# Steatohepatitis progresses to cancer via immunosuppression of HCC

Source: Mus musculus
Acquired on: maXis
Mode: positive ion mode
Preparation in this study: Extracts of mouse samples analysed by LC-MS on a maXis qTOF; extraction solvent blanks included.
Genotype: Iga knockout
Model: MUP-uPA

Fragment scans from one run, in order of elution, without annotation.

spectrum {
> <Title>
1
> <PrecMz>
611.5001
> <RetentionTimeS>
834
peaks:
611.503	100
609.488	26
608.469	3
608.416	3
590.521	2
518.739	2
512.431	2
511.404	3
497.412	4
471.373	2
330.253	2
264.155	2
263.163	3
149.129	2
}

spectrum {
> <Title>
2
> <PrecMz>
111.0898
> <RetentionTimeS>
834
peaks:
111.089	14
109.018	7
107.008	6
106.011	24
101.008	20
100.010	11
99.004	9
98.001	9
97.986	7
97.007	100
89.001	11
88.002	40
83.993	4
}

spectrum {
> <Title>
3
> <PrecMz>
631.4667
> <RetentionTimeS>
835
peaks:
631.465	100
629.507	50
628.493	21
627.485	7
616.538	5
561.500	22
560.501	75
371.112	6
325.209	8
324.202	18
307.267	12
267.130	10
166.123	4
137.111	4
}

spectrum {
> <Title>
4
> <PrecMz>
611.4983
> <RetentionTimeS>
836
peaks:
611.499	100
609.550	2
609.486	33
609.387	3
608.483	2
597.780	2
591.517	2
511.414	4
497.382	2
405.270	2
313.271	2
267.122	2
263.161	6
81.064	2
}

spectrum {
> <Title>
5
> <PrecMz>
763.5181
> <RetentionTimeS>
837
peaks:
763.512	10
761.884	6
761.190	5
745.173	6
709.535	4
691.554	4
632.483	5
631.470	6
184.073	14
102.126	15
102.071	8
101.068	100
}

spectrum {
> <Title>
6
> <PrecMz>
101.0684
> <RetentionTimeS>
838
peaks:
101.067	100
98.007	7
}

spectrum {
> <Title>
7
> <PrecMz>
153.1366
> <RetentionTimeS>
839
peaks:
153.138	100
134.056	10
125.104	6
124.086	5
116.972	5
113.086	5
111.088	3
98.056	5
}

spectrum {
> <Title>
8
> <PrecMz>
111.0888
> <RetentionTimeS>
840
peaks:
111.090	100
111.068	12
111.048	6
110.071	12
}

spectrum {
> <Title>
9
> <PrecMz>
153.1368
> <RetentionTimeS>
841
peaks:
153.137	100
126.062	3
125.068	3
110.070	3
}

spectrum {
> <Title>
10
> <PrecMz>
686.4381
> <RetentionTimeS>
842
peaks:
686.434	100
684.525	13
684.323	6
683.535	50
683.423	9
682.554	14
668.134	5
665.523	6
631.465	11
313.278	6
277.131	5
267.136	7
226.090	6
183.072	6
}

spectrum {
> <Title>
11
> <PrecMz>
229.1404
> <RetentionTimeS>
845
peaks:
229.139	100
190.089	7
189.113	12
186.980	11
171.065	6
164.965	5
163.966	18
162.038	7
142.986	7
123.088	7
121.020	11
119.975	8
}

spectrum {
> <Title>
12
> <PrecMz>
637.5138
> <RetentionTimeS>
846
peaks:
637.521	100
635.499	59
635.431	20
634.619	10
634.496	30
634.320	7
555.503	7
469.387	7
438.271	7
337.170	8
331.257	11
330.255	28
259.213	7
119.087	8
}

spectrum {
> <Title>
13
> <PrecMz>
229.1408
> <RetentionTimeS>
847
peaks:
229.141	100
205.017	6
186.983	18
181.973	5
163.975	4
163.941	6
148.080	7
145.948	8
142.988	7
133.965	7
119.972	13
109.074	4
90.974	4
}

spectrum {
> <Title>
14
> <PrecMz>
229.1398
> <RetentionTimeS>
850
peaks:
229.141	100
205.997	4
204.985	5
190.904	8
189.111	9
186.984	16
181.978	4
172.111	4
165.958	3
148.088	6
145.952	3
}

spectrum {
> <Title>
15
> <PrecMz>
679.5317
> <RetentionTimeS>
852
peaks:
679.533	100
677.512	5
677.408	8
676.591	7
614.494	6
608.547	6
608.459	5
537.488	9
467.821	5
346.243	6
341.259	5
260.187	4
241.187	4
225.126	4
}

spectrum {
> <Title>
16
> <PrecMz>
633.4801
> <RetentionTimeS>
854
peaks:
633.482	100
631.527	71
631.461	30
630.561	13
630.516	34
617.527	9
615.546	10
563.515	7
562.517	6
558.125	6
324.205	13
305.022	6
265.212	8
109.103	9
}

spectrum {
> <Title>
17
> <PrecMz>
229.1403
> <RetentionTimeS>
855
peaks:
229.139	100
214.115	4
211.123	5
207.840	3
203.098	5
189.106	4
188.978	4
186.983	14
186.103	4
148.086	10
145.950	8
130.954	4
127.036	8
124.101	8
}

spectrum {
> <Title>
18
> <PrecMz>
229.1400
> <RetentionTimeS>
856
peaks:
229.140	100
213.142	4
204.981	3
181.970	3
171.165	6
163.001	5
151.111	9
148.086	6
145.954	11
119.971	4
}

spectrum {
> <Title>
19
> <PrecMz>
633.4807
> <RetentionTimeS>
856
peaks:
633.484	100
631.520	51
630.518	22
629.511	4
615.524	4
585.494	5
569.658	5
563.507	4
407.245	4
324.209	4
291.236	5
209.125	4
201.152	5
137.131	5
}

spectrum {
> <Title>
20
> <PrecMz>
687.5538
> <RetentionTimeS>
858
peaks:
687.551	100
685.536	30
685.460	6
684.569	5
668.130	4
667.453	8
618.514	7
617.498	6
559.428	3
488.414	3
415.243	3
263.157	3
101.068	6
91.053	3
}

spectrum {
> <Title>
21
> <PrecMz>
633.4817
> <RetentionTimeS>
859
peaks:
633.484	100
631.527	44
631.468	10
631.388	5
630.511	21
629.499	4
616.535	5
565.464	4
563.536	4
325.227	4
324.196	4
241.117	6
121.098	4
101.070	4
}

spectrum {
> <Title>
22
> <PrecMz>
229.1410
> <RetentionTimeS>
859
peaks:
229.144	100
189.113	8
186.000	9
163.965	17
160.037	14
145.952	11
142.978	7
127.968	10
110.095	10
80.945	5
}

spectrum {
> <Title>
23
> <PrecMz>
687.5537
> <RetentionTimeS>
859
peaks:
687.553	100
685.538	20
684.560	10
683.556	3
667.487	4
636.221	3
568.476	2
469.314	3
437.070	2
410.232	3
383.267	4
193.057	3
165.091	3
109.095	2
}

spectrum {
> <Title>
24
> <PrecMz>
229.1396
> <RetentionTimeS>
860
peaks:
229.142	100
214.095	5
188.127	13
186.979	9
164.968	5
163.964	17
150.070	9
148.084	14
130.956	8
102.067	7
}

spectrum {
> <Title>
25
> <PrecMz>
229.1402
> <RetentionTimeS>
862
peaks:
229.137	100
204.989	11
186.978	10
175.108	7
173.083	8
162.906	6
162.051	9
153.135	6
149.069	7
148.087	7
130.084	8
107.057	7
90.973	5
}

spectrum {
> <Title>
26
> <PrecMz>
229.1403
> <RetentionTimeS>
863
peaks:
229.142	100
202.117	7
186.976	7
168.184	13
149.101	9
148.091	31
119.088	8
}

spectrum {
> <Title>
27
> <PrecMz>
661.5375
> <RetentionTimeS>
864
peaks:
661.541	100
659.538	14
659.510	19
658.545	72
658.482	7
657.547	5
591.491	6
573.533	8
467.314	7
421.373	8
306.207	5
263.157	9
159.042	5
157.119	5
}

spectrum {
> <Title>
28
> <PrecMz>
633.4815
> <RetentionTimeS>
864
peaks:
633.482	100
631.525	36
631.454	11
631.407	5
630.514	13
630.363	3
615.543	3
565.496	4
565.463	3
330.255	4
326.223	3
324.202	8
309.283	7
227.100	4
}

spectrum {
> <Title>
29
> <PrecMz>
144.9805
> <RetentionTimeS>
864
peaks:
144.981	100
131.959	24
123.962	16
121.964	90
}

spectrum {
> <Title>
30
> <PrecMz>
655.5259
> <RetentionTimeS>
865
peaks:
655.525	100
653.513	88
}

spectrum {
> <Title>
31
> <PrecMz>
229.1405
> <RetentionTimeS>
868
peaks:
229.140	100
213.113	5
200.112	5
189.105	6
186.981	12
184.895	8
184.850	7
174.102	7
142.990	4
}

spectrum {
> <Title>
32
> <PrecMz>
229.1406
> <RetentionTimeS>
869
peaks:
229.141	100
212.126	5
190.096	5
186.986	6
162.979	7
160.966	6
158.962	5
149.066	8
148.082	9
130.081	8
119.975	12
118.966	5
}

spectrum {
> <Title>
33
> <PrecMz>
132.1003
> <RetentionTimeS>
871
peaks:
132.099	74
121.962	100
121.020	15
120.023	14
113.007	15
111.021	41
107.009	27
106.011	17
101.011	13
98.003	40
97.007	51
91.009	23
88.001	33
86.094	28
}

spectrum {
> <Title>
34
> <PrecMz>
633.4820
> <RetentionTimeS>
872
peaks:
633.484	100
631.524	16
631.460	6
630.520	9
615.548	2
405.932	2
344.145	2
326.215	4
325.193	2
324.203	8
269.157	2
267.134	8
241.119	3
227.103	4
}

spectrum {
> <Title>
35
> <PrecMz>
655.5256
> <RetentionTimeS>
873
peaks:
655.528	100
653.512	36
653.393	2
652.498	2
617.556	2
345.248	1
344.237	2
}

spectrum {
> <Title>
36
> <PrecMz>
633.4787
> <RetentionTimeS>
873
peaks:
633.482	100
631.524	21
630.517	6
326.221	4
325.206	3
324.203	7
270.162	2
268.133	2
267.136	6
241.118	4
227.102	4
173.050	3
159.036	2
116.991	4
}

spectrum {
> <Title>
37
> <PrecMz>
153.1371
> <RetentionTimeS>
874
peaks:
153.137	100
111.052	2
110.068	1
110.026	4
}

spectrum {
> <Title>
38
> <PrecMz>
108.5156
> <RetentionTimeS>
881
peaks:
98.013	46
96.007	57
91.958	32
87.003	100
80.888	38
}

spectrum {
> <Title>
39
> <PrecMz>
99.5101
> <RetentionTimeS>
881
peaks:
98.004	9
97.008	100
96.012	7
93.000	22
88.999	20
88.002	23
87.000	8
79.994	17
}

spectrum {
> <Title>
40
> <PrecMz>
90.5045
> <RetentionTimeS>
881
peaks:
89.000	22
88.001	100
87.001	72
83.996	15
81.933	7
78.997	29
78.927	4
77.995	14
}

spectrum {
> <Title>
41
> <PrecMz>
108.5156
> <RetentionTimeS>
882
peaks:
105.010	5
99.946	6
98.940	5
98.012	60
96.006	64
95.007	5
87.002	100
86.003	11
77.997	29
74.994	4
}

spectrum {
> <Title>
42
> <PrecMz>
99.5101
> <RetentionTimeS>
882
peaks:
98.005	17
97.132	4
97.007	69
96.008	30
91.006	4
90.001	4
88.999	14
88.002	100
87.001	8
}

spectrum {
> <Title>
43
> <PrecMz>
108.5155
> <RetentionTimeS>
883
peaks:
107.014	6
99.945	5
98.011	26
96.006	48
95.009	8
90.945	5
87.002	100
82.994	4
77.996	17
}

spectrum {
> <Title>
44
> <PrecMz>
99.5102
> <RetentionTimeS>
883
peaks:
98.006	21
97.007	71
96.007	51
92.999	7
92.942	6
90.944	12
88.020	15
88.002	100
87.001	25
83.994	5
78.995	22
77.996	20
}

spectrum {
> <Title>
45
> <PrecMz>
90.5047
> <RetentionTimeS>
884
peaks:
89.000	7
88.002	36
87.002	100
82.993	4
79.014	4
78.999	6
77.997	18
}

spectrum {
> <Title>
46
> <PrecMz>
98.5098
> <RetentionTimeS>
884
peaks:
97.007	94
96.007	58
95.014	8
92.946	6
88.999	12
88.001	54
87.002	100
86.003	8
82.994	5
78.999	7
77.996	12
74.933	6
}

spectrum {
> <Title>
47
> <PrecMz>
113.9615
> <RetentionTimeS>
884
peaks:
113.961	100
111.013	5
110.989	3
110.016	6
108.010	6
104.011	3
102.996	3
102.009	4
100.940	9
100.005	4
91.000	11
90.944	28
89.998	9
88.996	7
}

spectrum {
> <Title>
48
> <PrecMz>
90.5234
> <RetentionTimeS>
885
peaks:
89.000	6
88.018	8
88.002	31
87.001	100
77.997	7
}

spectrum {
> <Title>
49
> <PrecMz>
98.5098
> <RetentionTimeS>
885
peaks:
97.008	69
96.007	100
95.009	10
91.006	10
88.947	6
88.001	17
87.001	90
86.003	9
83.993	10
78.995	9
77.995	16
}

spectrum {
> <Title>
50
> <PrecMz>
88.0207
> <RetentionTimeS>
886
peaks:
86.004	99
82.995	28
77.996	100
}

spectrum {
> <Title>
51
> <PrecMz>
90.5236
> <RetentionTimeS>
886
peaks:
88.021	11
88.002	10
87.002	100
77.996	6
}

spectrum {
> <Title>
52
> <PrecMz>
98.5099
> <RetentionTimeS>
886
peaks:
97.004	22
96.006	66
95.006	13
94.000	12
93.002	8
90.945	17
88.994	9
88.001	30
87.964	6
87.002	100
86.006	29
77.996	11
}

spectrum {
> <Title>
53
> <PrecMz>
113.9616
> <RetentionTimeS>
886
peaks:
113.962	100
111.015	7
110.014	7
108.959	5
108.011	3
103.008	4
100.940	16
100.004	6
99.001	8
91.995	4
90.998	11
90.944	44
89.999	3
86.006	2
}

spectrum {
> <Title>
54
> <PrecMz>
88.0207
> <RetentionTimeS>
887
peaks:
86.004	82
85.006	36
82.994	23
77.997	100
74.935	18
}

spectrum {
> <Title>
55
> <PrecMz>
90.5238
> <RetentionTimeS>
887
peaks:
88.020	11
88.002	14
87.002	100
78.998	5
77.997	15
}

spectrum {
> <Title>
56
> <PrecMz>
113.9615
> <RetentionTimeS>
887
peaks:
113.962	100
111.007	3
110.013	2
108.954	5
108.007	3
102.969	2
102.014	2
100.941	2
100.929	2
91.000	3
90.945	27
89.998	6
81.992	2
79.969	3
}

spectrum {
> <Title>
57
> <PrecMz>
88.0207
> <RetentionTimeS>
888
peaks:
86.002	42
77.996	100
76.997	47
74.935	20
}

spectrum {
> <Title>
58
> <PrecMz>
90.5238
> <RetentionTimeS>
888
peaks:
88.020	7
88.002	11
87.001	100
79.017	5
77.996	10
}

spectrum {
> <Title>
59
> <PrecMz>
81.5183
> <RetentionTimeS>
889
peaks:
79.014	100
77.996	6
77.014	18
}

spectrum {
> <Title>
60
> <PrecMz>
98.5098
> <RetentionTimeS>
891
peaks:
97.008	10
96.006	46
95.082	6
95.011	18
90.944	18
87.001	100
86.005	14
77.996	26
}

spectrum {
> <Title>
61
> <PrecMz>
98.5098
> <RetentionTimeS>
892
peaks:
96.007	100
95.007	7
90.943	9
87.998	5
87.002	99
86.004	5
77.998	12
}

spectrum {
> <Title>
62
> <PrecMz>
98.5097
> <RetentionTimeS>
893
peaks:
97.008	11
96.006	69
92.033	4
90.945	7
88.995	4
87.002	100
86.004	6
77.996	12
}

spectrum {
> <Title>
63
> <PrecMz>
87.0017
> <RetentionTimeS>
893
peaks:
87.003	25
84.012	100
83.960	33
76.998	23
75.006	33
}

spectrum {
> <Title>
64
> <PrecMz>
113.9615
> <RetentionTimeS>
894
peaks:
113.961	100
108.955	4
100.942	8
90.945	37
}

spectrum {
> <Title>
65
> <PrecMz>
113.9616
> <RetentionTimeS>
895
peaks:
113.961	100
108.956	5
104.009	2
100.940	12
90.945	30
}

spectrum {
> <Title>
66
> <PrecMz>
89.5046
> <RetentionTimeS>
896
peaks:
87.002	100
86.004	11
77.995	8
}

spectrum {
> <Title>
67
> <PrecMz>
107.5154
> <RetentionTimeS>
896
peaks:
98.946	9
95.011	13
93.017	52
88.951	12
88.078	19
87.018	16
87.003	12
86.005	100
82.979	33
80.923	11
76.998	30
}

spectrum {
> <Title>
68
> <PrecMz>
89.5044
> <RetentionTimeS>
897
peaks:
87.002	100
86.004	7
82.993	4
77.996	19
}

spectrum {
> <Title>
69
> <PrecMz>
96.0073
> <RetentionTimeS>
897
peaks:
96.007	43
90.945	9
88.950	4
88.004	4
87.002	100
86.005	7
77.996	9
}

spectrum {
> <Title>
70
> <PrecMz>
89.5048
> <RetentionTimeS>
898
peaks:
87.002	100
86.005	8
77.996	14
}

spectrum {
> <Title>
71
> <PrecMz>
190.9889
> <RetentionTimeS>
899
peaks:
186.007	10
168.941	16
165.978	12
164.983	100
163.976	10
162.984	12
151.978	15
150.971	16
149.957	16
148.988	18
146.971	21
132.958	37
130.940	10
116.964	12
}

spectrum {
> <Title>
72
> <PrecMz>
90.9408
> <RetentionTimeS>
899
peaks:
90.944	9
87.002	100
82.995	8
77.996	15
}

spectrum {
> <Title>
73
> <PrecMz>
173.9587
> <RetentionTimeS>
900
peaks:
167.971	43
155.972	19
150.967	26
149.959	52
148.973	23
142.955	18
132.960	41
131.973	28
131.948	32
131.001	18
113.962	16
100.941	32
90.947	100
90.898	17
}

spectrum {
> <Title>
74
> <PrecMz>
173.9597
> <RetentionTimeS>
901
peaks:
167.969	26
155.974	16
150.968	24
149.960	53
149.004	15
148.978	15
139.019	19
132.957	61
131.929	34
130.998	36
113.964	12
112.954	23
108.957	14
90.945	100
}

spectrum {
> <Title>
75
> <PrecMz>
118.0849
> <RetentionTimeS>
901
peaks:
118.083	100
113.947	15
112.978	16
107.019	14
107.002	17
103.055	22
98.018	29
97.020	19
94.012	21
92.946	19
89.963	29
89.011	29
85.943	29
85.003	23
}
